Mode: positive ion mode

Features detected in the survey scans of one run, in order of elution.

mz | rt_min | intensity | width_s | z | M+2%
788.983 | 6.32 | 6.8e3 | 3 | 2 | -
543.273 | 6.32 | 5.7e3 | 3 | 2 | -
796.974 | 6.32 | 5.3e3 | 3 | - | -
518.555 | 6.32 | 8.1e4 | 4 | 1 | -
507.323 | 6.32 | 5.8e4 | 3 | 2 | -
625.392 | 6.32 | 4.8e4 | 3 | 1 | 4
526.301 | 6.32 | 4.0e4 | 3 | 2 | -
765.980 | 6.32 | 2.8e4 | 3 | 2 | -
524.298 | 6.32 | 2.4e4 | 3 | 2 | -
754.987 | 6.32 | 1.8e4 | 2 | 2 | -
797.475 | 6.32 | 1.4e4 | 3 | 2 | -
269.643 | 6.32 | 1.1e4 | 2 | - | -
805.466 | 6.32 | 1.1e4 | 3 | 2 | -
557.288 | 6.32 | 7.9e3 | 3 | - | -
269.160 | 6.32 | 7.7e3 | 2 | - | -
374.188 | 6.32 | 7.2e3 | 4 | 2 | -
351.201 | 6.32 | 6.5e3 | 3 | 3 | -
603.409 | 6.32 | 6.2e3 | 4 | - | -
309.625 | 6.33 | 5.1e4 | 5 | 2 | -
480.310 | 6.33 | 4.4e4 | 3 | 1 | -
339.289 | 6.33 | 2.7e4 | 3 | - | -
518.732 | 6.33 | 2.2e4 | 3 | - | -
289.177 | 6.33 | 1.3e4 | 4 | 2 | -
557.797 | 6.33 | 1.1e4 | 4 | 2 | -
598.278 | 6.33 | 1.1e4 | 4 | - | -
565.782 | 6.33 | 9.0e3 | 3 | 1 | -
566.295 | 6.33 | 4.7e3 | 3 | - | -
502.347 | 6.33 | 1.7e4 | 5 | 1 | -
301.635 | 6.33 | 1.6e4 | 5 | 2 | -
602.273 | 6.33 | 8.6e3 | 4 | - | -
318.118 | 6.33 | 6.5e3 | 5 | - | -
581.367 | 6.34 | 5.5e4 | 3 | 1 | 3
586.306 | 6.34 | 7.2e3 | 4 | - | -
302.135 | 6.34 | 7.0e3 | 5 | - | -
475.216 | 6.34 | 5.0e3 | 3 | - | -
366.336 | 6.34 | 3.4e4 | 3 | 1 | -
603.297 | 6.34 | 1.9e4 | 3 | - | -
559.382 | 6.34 | 1.0e4 | 4 | - | -
318.614 | 6.34 | 8.7e3 | 3 | - | -
618.246 | 6.34 | 5.3e3 | 3 | - | -
665.258 | 6.34 | 4.7e3 | 5 | - | -
544.337 | 6.35 | 3.7e4 | 2 | 1 | -
528.319 | 6.35 | 1.1e4 | 3 | 2 | -
576.655 | 6.35 | 7.5e3 | 3 | - | -
337.274 | 6.35 | 5.2e3 | 5 | 1 | -
104.107 | 6.35 | 8.7e4 | 6 | 1 | -
280.657 | 6.35 | 2.4e4 | 3 | - | -
537.342 | 6.36 | 8.0e4 | 4 | 1 | 3
532.619 | 6.36 | 9.2e3 | 2 | - | -
553.312 | 6.36 | 6.8e3 | 3 | - | -
606.307 | 6.36 | 5.6e3 | 3 | - | -
399.252 | 6.36 | 2.0e4 | 3 | - | -
337.270 | 6.36 | 5.0e3 | 5 | - | -
471.330 | 6.37 | 2.4e4 | 3 | - | -
365.134 | 6.37 | 7.6e3 | 5 | 1 | -
516.382 | 6.37 | 7.1e3 | 3 | - | -
421.233 | 6.37 | 5.2e4 | 3 | 1 | 3
472.359 | 6.37 | 1.0e4 | 4 | - | -
509.288 | 6.37 | 6.6e3 | 3 | 1 | -
184.002 | 6.37 | 6.3e3 | 5 | - | -
488.583 | 6.37 | 5.5e3 | 2 | - | -
402.355 | 6.38 | 1.2e4 | 3 | 1 | -
428.329 | 6.38 | 9.1e3 | 3 | - | -
427.306 | 6.38 | 3.3e4 | 4 | - | -
383.278 | 6.38 | 2.3e4 | 4 | - | -
271.154 | 6.38 | 9.0e3 | 3 | 1 | -
465.259 | 6.38 | 6.0e3 | 4 | 1 | -
272.933 | 6.38 | 5.6e3 | 5 | - | -
118.064 | 6.39 | 1.1e4 | 174 | - | -
128.019 | 6.39 | 7.0e3 | 8 | - | -
356.280 | 6.39 | 5.3e3 | 4 | - | -
214.918 | 6.39 | 3.3e4 | 7 | 1 | -
317.208 | 6.39 | 1.6e4 | 3 | 1 | -
142.977 | 6.39 | 1.5e4 | 7 | - | -
255.945 | 6.39 | 9.8e3 | 7 | - | -
435.308 | 6.39 | 4.8e3 | 4 | 2 | -
232.927 | 6.40 | 5.0e3 | 6 | - | -
143.996 | 6.40 | 1.5e4 | 7 | - | -
167.012 | 6.40 | 9.2e3 | 7 | - | -
239.966 | 6.40 | 6.7e3 | 7 | - | -
277.216 | 6.40 | 6.6e3 | 3 | 1 | -
110.008 | 6.41 | 7.7e3 | 7 | 1 | -
408.294 | 6.41 | 6.8e3 | 3 | 1 | -
301.608 | 6.44 | 7.3e3 | 3 | 2 | -
278.604 | 6.44 | 6.0e3 | 4 | - | -
581.252 | 6.44 | 4.8e3 | 3 | - | -
586.241 | 6.44 | 4.7e3 | 3 | - | -
518.257 | 6.45 | 8.6e4 | 3 | 1 | -
259.631 | 6.45 | 7.5e4 | 3 | 2 | -
480.530 | 6.45 | 6.9e4 | 3 | 1 | -
475.212 | 6.45 | 6.4e4 | 3 | - | -
480.705 | 6.45 | 2.1e4 | 2 | - | -
498.229 | 6.45 | 1.0e4 | 3 | - | -
459.246 | 6.45 | 1.0e4 | 3 | - | -
251.642 | 6.45 | 9.7e3 | 3 | 2 | -
536.228 | 6.45 | 8.3e3 | 3 | 1 | 38
308.293 | 6.45 | 7.2e3 | 4 | 1 | -
462.298 | 6.45 | 7.2e4 | 3 | 1 | 3
339.290 | 6.45 | 6.7e4 | 3 | 1 | 3
457.202 | 6.45 | 7.3e3 | 2 | - | -
520.306 | 6.46 | 3.3e4 | 3 | 2 | -
629.314 | 6.46 | 2.0e4 | 4 | - | -
284.330 | 6.46 | 1.3e4 | 2 | - | -
644.262 | 6.46 | 5.2e3 | 4 | - | -
323.133 | 6.46 | 4.9e3 | 5 | 2 | -
478.276 | 6.47 | 3.1e4 | 3 | 2 | -
289.658 | 6.47 | 9.9e3 | 4 | 2 | -
497.249 | 6.47 | 9.5e3 | 4 | - | -
544.757 | 6.47 | 7.5e3 | 3 | - | -
314.642 | 6.47 | 5.4e3 | 5 | 2 | -
560.312 | 6.47 | 6.8e4 | 3 | 1 | 7
544.575 | 6.47 | 5.5e4 | 3 | 1 | -
606.307 | 6.47 | 5.4e4 | 4 | 1 | 5
522.887 | 6.47 | 3.9e4 | 2 | 1 | -
541.329 | 6.47 | 3.4e4 | 3 | 2 | -
528.363 | 6.47 | 1.6e4 | 3 | 1 | -
524.007 | 6.47 | 1.4e4 | 2 | - | -
955.545 | 6.47 | 1.4e4 | 3 | 1 | 13
623.296 | 6.47 | 1.0e4 | 5 | 1 | -
177.957 | 6.47 | 5.3e3 | 5 | - | -
522.771 | 6.48 | 7.6e4 | 3 | 1 | -
485.265 | 6.48 | 4.8e4 | 3 | 1 | -
499.801 | 6.48 | 4.4e4 | 3 | 2 | -
272.666 | 6.48 | 1.9e4 | 4 | 2 | -
997.585 | 6.48 | 1.6e4 | 3 | 1 | 13
322.630 | 6.48 | 1.5e4 | 5 | 1 | -
491.310 | 6.48 | 1.1e4 | 3 | 2 | -
364.262 | 6.48 | 7.1e3 | 4 | 1 | -
433.201 | 6.48 | 7.0e4 | 4 | 1 | -
438.678 | 6.48 | 6.6e4 | 3 | 1 | -
504.344 | 6.48 | 4.5e4 | 4 | 1 | -
457.270 | 6.48 | 4.5e4 | 3 | 2 | -
266.284 | 6.48 | 3.9e4 | 4 | 1 | -
438.786 | 6.48 | 3.4e4 | 3 | 1 | -
456.218 | 6.48 | 2.1e4 | 4 | - | -
913.531 | 6.48 | 1.9e4 | 3 | 1 | 14
417.236 | 6.48 | 1.3e4 | 4 | 1 | -
420.286 | 6.48 | 1.3e4 | 4 | 1 | -
494.217 | 6.48 | 8.5e3 | 4 | 1 | 47
717.946 | 6.48 | 6.9e3 | 2 | 2 | -
875.584 | 6.48 | 6.5e3 | 3 | 1 | -
184.072 | 6.48 | 6.4e3 | 3 | - | -
476.745 | 6.48 | 6.3e3 | 3 | - | -
510.286 | 6.48 | 6.1e3 | 3 | 2 | -
590.329 | 6.48 | 5.6e3 | 5 | 1 | -
736.913 | 6.48 | 5.4e3 | 3 | 2 | -
630.318 | 6.48 | 4.6e3 | 5 | - | -
474.228 | 6.49 | 1.3e4 | 4 | - | -
506.274 | 6.49 | 1.1e4 | 4 | 1 | -
260.658 | 6.49 | 9.4e3 | 4 | - | -
247.630 | 6.49 | 6.8e3 | 4 | - | -
518.774 | 6.49 | 5.9e3 | 4 | - | -
508.285 | 6.49 | 5.5e3 | 3 | 2 | -
230.638 | 6.49 | 4.8e3 | 3 | 2 | -
372.347 | 6.49 | 2.7e4 | 3 | 1 | -
257.601 | 6.49 | 8.5e3 | 3 | 2 | -
539.239 | 6.49 | 8.4e3 | 4 | - | -
451.212 | 6.49 | 4.8e3 | 4 | - | -
426.359 | 6.50 | 8.9e4 | 3 | 1 | -
104.107 | 6.50 | 6.5e4 | 12 | 1 | -
503.328 | 6.50 | 1.0e4 | 2 | - | -
725.554 | 6.50 | 8.2e3 | 7 | - | -
564.298 | 6.50 | 5.1e3 | 3 | 1 | -
198.942 | 6.51 | 1.2e4 | 1 | - | -
231.908 | 6.51 | 7.2e3 | 1 | - | -
101.951 | 6.51 | 6.5e3 | 1 | - | -
280.100 | 6.51 | 6.1e3 | 2 | - | -
151.035 | 6.51 | 5.3e3 | 11 | - | -
400.305 | 6.52 | 4.8e3 | 10 | 1 | -
572.369 | 6.53 | 1.1e4 | 3 | 1 | -
518.257 | 6.53 | 2.7e4 | 4 | 1 | -
300.991 | 6.53 | 6.5e3 | 4 | 1 | 16
481.314 | 6.54 | 7.2e4 | 3 | 1 | -
480.531 | 6.54 | 1.3e4 | 3 | - | -
503.293 | 6.54 | 7.3e3 | 3 | - | -
520.305 | 6.54 | 6.0e3 | 3 | 2 | -
406.270 | 6.55 | 8.4e3 | 5 | - | -
468.308 | 6.55 | 8.2e3 | 5 | 1 | -
399.175 | 6.55 | 6.1e3 | 3 | - | -
301.141 | 6.55 | 4.9e3 | 5 | - | -
411.094 | 6.56 | 1.3e4 | 3 | - | -
255.945 | 6.57 | 7.9e3 | 31 | - | -
289.658 | 6.57 | 5.1e3 | 4 | - | -
184.003 | 6.58 | 5.6e3 | 30 | - | -
239.969 | 6.58 | 5.4e3 | 4 | - | -
687.491 | 6.58 | 9.2e4 | 3 | 1 | 6
510.354 | 6.58 | 3.5e4 | 6 | 1 | -
398.362 | 6.59 | 4.2e4 | 3 | 1 | -
342.336 | 6.61 | 3.4e4 | 3 | 1 | -
134.117 | 6.61 | 5.6e3 | 33 | - | -
452.374 | 6.61 | 6.0e3 | 4 | 1 | -
452.369 | 6.62 | 5.6e3 | 2 | - | -
326.378 | 6.62 | 1.7e4 | 3 | 1 | -
506.329 | 6.62 | 1.4e4 | 2 | - | -
565.254 | 6.62 | 5.1e3 | 4 | - | -
443.251 | 6.63 | 5.5e3 | 4 | - | -
486.293 | 6.63 | 6.6e4 | 4 | 1 | -
464.531 | 6.63 | 4.7e4 | 3 | 1 | -
502.261 | 6.63 | 4.1e4 | 4 | 1 | -
251.636 | 6.63 | 4.0e4 | 4 | 2 | -
459.219 | 6.63 | 3.8e4 | 4 | 1 | -
292.300 | 6.63 | 8.6e3 | 4 | 1 | -
464.703 | 6.63 | 6.6e3 | 2 | - | -
483.286 | 6.63 | 6.5e3 | 3 | 2 | -
243.647 | 6.63 | 6.4e3 | 4 | - | -
273.663 | 6.63 | 6.0e3 | 4 | 2 | -
508.375 | 6.64 | 2.8e4 | 3 | 1 | -
482.234 | 6.64 | 8.6e3 | 4 | - | -
443.244 | 6.64 | 5.7e3 | 3 | - | -
530.359 | 6.64 | 5.6e3 | 3 | 1 | -
548.369 | 6.64 | 8.3e4 | 3 | 1 | 3
570.353 | 6.64 | 2.0e4 | 3 | 1 | 6
293.663 | 6.64 | 1.3e4 | 3 | 2 | -
270.605 | 6.64 | 5.4e3 | 4 | - | -
239.969 | 6.64 | 5.2e3 | 5 | - | -
506.358 | 6.65 | 1.9e4 | 3 | 1 | -
450.295 | 6.66 | 1.1e4 | 4 | 1 | -
490.288 | 6.66 | 1.0e4 | 3 | 1 | -
253.633 | 6.66 | 9.1e3 | 3 | 2 | -
440.410 | 6.66 | 7.7e3 | 3 | 1 | -
414.358 | 6.66 | 5.7e3 | 3 | 1 | -
358.367 | 6.66 | 6.9e4 | 3 | 1 | 4
736.482 | 6.67 | 6.5e3 | 3 | 1 | -
594.306 | 6.68 | 9.5e3 | 3 | 1 | -
274.656 | 6.68 | 3.0e4 | 3 | 2 | -
510.585 | 6.68 | 5.6e3 | 2 | - | -
368.352 | 6.69 | 7.4e4 | 3 | - | -
309.278 | 6.69 | 6.4e3 | 3 | - | -
692.458 | 6.70 | 6.1e3 | 4 | 1 | -
305.269 | 6.71 | 4.4e4 | 3 | 1 | 3
371.275 | 6.71 | 4.4e4 | 3 | 1 | 2
349.295 | 6.71 | 2.6e4 | 3 | - | -
151.096 | 6.71 | 8.5e3 | 3 | 1 | -
343.225 | 6.71 | 6.7e3 | 3 | 1 | -
350.325 | 6.72 | 2.0e4 | 3 | 1 | -
251.636 | 6.72 | 4.0e4 | 5 | 2 | -
243.647 | 6.72 | 5.8e3 | 5 | - | -
483.286 | 6.72 | 5.8e3 | 3 | 2 | -
293.610 | 6.72 | 5.1e3 | 5 | 2 | -
565.254 | 6.72 | 4.9e3 | 5 | 1 | -
486.293 | 6.73 | 6.9e4 | 4 | 1 | -
464.531 | 6.73 | 4.9e4 | 4 | 1 | -
228.233 | 6.73 | 1.2e4 | 4 | - | -
292.300 | 6.73 | 9.4e3 | 4 | 1 | -
482.234 | 6.73 | 8.8e3 | 5 | - | -
464.703 | 6.73 | 7.5e3 | 3 | - | -
548.265 | 6.73 | 6.2e3 | 3 | 1 | -
520.233 | 6.73 | 5.7e3 | 5 | 1 | 44
443.249 | 6.73 | 5.3e3 | 5 | - | -
441.210 | 6.73 | 4.9e3 | 4 | 1 | -
502.260 | 6.73 | 4.1e4 | 4 | 1 | -
459.219 | 6.73 | 3.5e4 | 4 | 1 | -
270.605 | 6.73 | 5.3e3 | 5 | - | -
245.635 | 6.74 | 6.8e3 | 4 | 2 | -
474.296 | 6.74 | 6.4e3 | 4 | - | -
648.431 | 6.74 | 5.1e3 | 4 | 1 | -
494.360 | 6.75 | 4.7e3 | 2 | 1 | -
506.359 | 6.75 | 1.1e4 | 4 | 1 | -
634.449 | 6.75 | 5.4e3 | 4 | 1 | -
590.425 | 6.77 | 6.8e3 | 4 | 1 | -
494.317 | 6.78 | 5.0e3 | 5 | - | -
546.399 | 6.79 | 6.1e3 | 5 | 1 | -
490.328 | 6.80 | 3.0e4 | 3 | 1 | -
394.270 | 6.80 | 7.0e3 | 3 | 1 | -
491.328 | 6.80 | 6.4e3 | 3 | - | -
239.969 | 6.80 | 5.2e3 | 15 | - | -
536.370 | 6.81 | 5.8e3 | 4 | - | -
502.374 | 6.81 | 4.6e3 | 5 | 1 | -
644.375 | 6.82 | 4.7e3 | 4 | 1 | -
419.275 | 6.84 | 5.0e3 | 5 | 1 | -
474.295 | 6.85 | 1.9e4 | 3 | 1 | -
665.464 | 6.85 | 4.8e3 | 24 | - | -
245.635 | 6.86 | 1.3e4 | 3 | 2 | -
490.260 | 6.86 | 1.1e4 | 3 | 1 | -
447.215 | 6.86 | 6.1e3 | 3 | 1 | -
452.531 | 6.86 | 5.6e3 | 2 | - | -
360.361 | 6.87 | 2.8e4 | 3 | 1 | 3
494.361 | 6.87 | 5.7e3 | 2 | 1 | -
341.306 | 6.88 | 7.6e4 | 3 | 1 | -
260.638 | 6.88 | 1.2e4 | 3 | 2 | -
504.304 | 6.89 | 1.9e4 | 3 | 1 | -
260.641 | 6.89 | 1.2e4 | 3 | - | -
520.274 | 6.89 | 9.6e3 | 3 | 1 | -
450.354 | 6.89 | 6.6e3 | 2 | 1 | -
285.241 | 6.89 | 5.9e3 | 3 | - | -
375.249 | 6.90 | 6.0e3 | 8 | - | -
546.353 | 6.91 | 3.5e4 | 3 | 1 | 4
104.107 | 6.91 | 2.3e4 | 3 | 1 | -
376.319 | 6.91 | 7.6e3 | 5 | 1 | -
608.324 | 6.91 | 7.3e3 | 3 | 1 | -
281.662 | 6.91 | 1.9e4 | 4 | 2 | -
490.330 | 6.91 | 7.3e3 | 3 | 1 | -
454.389 | 6.94 | 1.2e4 | 3 | 1 | -
225.911 | 6.95 | 5.9e3 | 29 | 1 | -
312.363 | 6.97 | 9.9e3 | 3 | 1 | -
125.087 | 6.97 | 4.6e3 | 8 | - | -
478.327 | 6.97 | 7.7e3 | 6 | 1 | -
309.204 | 6.97 | 7.7e3 | 3 | 1 | -
400.378 | 6.98 | 2.7e4 | 3 | 1 | -
815.555 | 6.99 | 5.3e3 | 3 | 1 | -
815.548 | 7.00 | 5.4e3 | 3 | - | -
285.241 | 7.00 | 3.4e4 | 3 | 1 | -
387.206 | 7.00 | 2.3e4 | 3 | 1 | -
628.382 | 7.00 | 7.8e3 | 4 | 1 | -
191.616 | 7.00 | 5.6e3 | 3 | - | -
171.104 | 7.00 | 5.5e3 | 3 | 2 | -
101.952 | 7.01 | 7.1e3 | 1 | - | -
338.345 | 7.01 | 7.1e3 | 2 | - | -
151.035 | 7.01 | 4.9e3 | 16 | - | -
448.288 | 7.02 | 5.5e3 | 3 | - | -
782.565 | 7.02 | 9.3e4 | 2 | 1 | -
725.554 | 7.02 | 6.3e4 | 2 | 1 | 9
808.582 | 7.02 | 2.4e4 | 2 | 1 | -
566.275 | 7.02 | 2.2e4 | 3 | 1 | -
269.643 | 7.02 | 2.0e4 | 4 | - | -
780.548 | 7.02 | 1.5e4 | 2 | 1 | -
411.761 | 7.02 | 1.3e4 | 3 | 2 | -
867.542 | 7.02 | 9.7e3 | 2 | 1 | -
806.562 | 7.02 | 5.5e3 | 3 | - | -
798.536 | 7.02 | 5.1e3 | 2 | 1 | -
480.404 | 7.02 | 5.0e3 | 3 | 1 | -
600.467 | 7.02 | 4.8e3 | 3 | - | -
754.534 | 7.02 | 4.6e3 | 3 | 1 | 46
588.255 | 7.03 | 6.4e3 | 3 | - | -
583.267 | 7.03 | 5.3e3 | 3 | - | -
501.298 | 7.03 | 8.0e4 | 2 | 2 | -
482.721 | 7.03 | 7.4e4 | 3 | - | -
477.230 | 7.03 | 5.3e4 | 4 | 1 | 3
482.834 | 7.03 | 4.2e4 | 3 | 1 | -
715.520 | 7.03 | 3.6e4 | 3 | 1 | 7
538.243 | 7.03 | 2.9e4 | 3 | 1 | 38
461.264 | 7.03 | 2.6e4 | 4 | 1 | 5
310.310 | 7.03 | 2.5e4 | 4 | 1 | -
504.533 | 7.03 | 1.4e4 | 2 | - | -
518.254 | 7.03 | 1.3e4 | 4 | 1 | -
483.945 | 7.03 | 1.2e4 | 2 | - | -
985.611 | 7.03 | 8.7e3 | 2 | 1 | 27
500.244 | 7.03 | 7.9e3 | 4 | - | -
520.772 | 7.03 | 7.6e3 | 3 | 1 | -
290.139 | 7.03 | 6.8e3 | 4 | - | -
464.532 | 7.03 | 6.7e3 | 2 | - | -
529.253 | 7.03 | 6.7e3 | 2 | 2 | -
588.260 | 7.03 | 6.2e3 | 3 | - | -
512.282 | 7.03 | 5.8e3 | 3 | 2 | -
421.270 | 7.03 | 5.8e3 | 4 | 1 | -
493.812 | 7.03 | 5.6e3 | 3 | 2 | -
760.926 | 7.03 | 5.3e3 | 2 | 2 | -
302.615 | 7.03 | 5.3e3 | 4 | - | -
963.638 | 7.04 | 2.4e4 | 2 | 1 | 11
781.949 | 7.05 | 4.6e3 | 3 | 2 | -
514.332 | 7.05 | 1.4e4 | 3 | 2 | -
531.309 | 7.05 | 9.6e3 | 3 | 2 | -
541.294 | 7.05 | 9.2e3 | 3 | 2 | -
533.305 | 7.05 | 6.3e3 | 1 | 2 | -
524.902 | 7.06 | 7.9e4 | 3 | - | -
546.592 | 7.06 | 7.7e4 | 4 | 1 | -
487.278 | 7.06 | 7.6e4 | 3 | - | -
525.901 | 7.06 | 4.8e4 | 2 | - | -
506.359 | 7.06 | 4.2e4 | 3 | 1 | 4
546.774 | 7.06 | 2.2e4 | 3 | - | -
627.469 | 7.06 | 1.5e4 | 2 | 1 | -
646.278 | 7.06 | 1.2e4 | 4 | 1 | 23
294.188 | 7.06 | 8.5e3 | 3 | 2 | -
526.173 | 7.06 | 8.0e3 | 2 | - | -
311.165 | 7.06 | 6.6e3 | 4 | 2 | -
273.670 | 7.06 | 5.3e3 | 4 | 2 | -
291.650 | 7.06 | 4.8e3 | 2 | 1 | -
543.344 | 7.06 | 7.8e4 | 3 | 2 | -
526.023 | 7.06 | 2.4e4 | 3 | - | -
530.378 | 7.06 | 2.0e4 | 3 | - | -
552.331 | 7.06 | 1.1e4 | 3 | 2 | -
184.072 | 7.06 | 9.5e3 | 4 | - | -
535.356 | 7.06 | 8.2e3 | 3 | 2 | -
805.025 | 7.06 | 8.0e3 | 3 | 2 | -
808.023 | 7.06 | 5.5e3 | 2 | 1 | -
303.192 | 7.06 | 5.5e3 | 4 | 2 | -
608.324 | 7.07 | 7.4e4 | 4 | 1 | 4
631.329 | 7.07 | 2.0e4 | 4 | 1 | -
323.638 | 7.07 | 1.5e4 | 4 | 2 | -
592.346 | 7.07 | 9.6e3 | 4 | 1 | 17
626.301 | 7.07 | 9.2e3 | 3 | - | -
554.332 | 7.07 | 8.3e3 | 3 | 2 | -
291.169 | 7.07 | 7.5e3 | 4 | - | -
625.312 | 7.07 | 1.3e4 | 4 | - | -
370.366 | 7.07 | 1.2e4 | 3 | 1 | -
332.628 | 7.07 | 6.9e3 | 4 | 2 | -
614.336 | 7.07 | 6.9e3 | 3 | 1 | -
315.651 | 7.07 | 6.2e3 | 4 | 2 | -
512.414 | 7.07 | 6.0e3 | 3 | 1 | -
630.303 | 7.07 | 4.7e3 | 4 | - | -
104.107 | 7.08 | 8.8e4 | 6 | 1 | -
376.319 | 7.08 | 6.7e3 | 3 | 1 | -
371.264 | 7.11 | 1.1e4 | 26 | 1 | -
225.911 | 7.11 | 6.0e3 | 10 | - | -
280.263 | 7.12 | 8.8e3 | 3 | 1 | -
441.297 | 7.13 | 5.8e4 | 3 | 1 | 3
665.469 | 7.13 | 4.7e3 | 3 | - | -
508.341 | 7.13 | 7.6e4 | 3 | 1 | 3
530.320 | 7.14 | 1.0e4 | 3 | 1 | -
425.266 | 7.15 | 5.8e4 | 3 | 1 | -
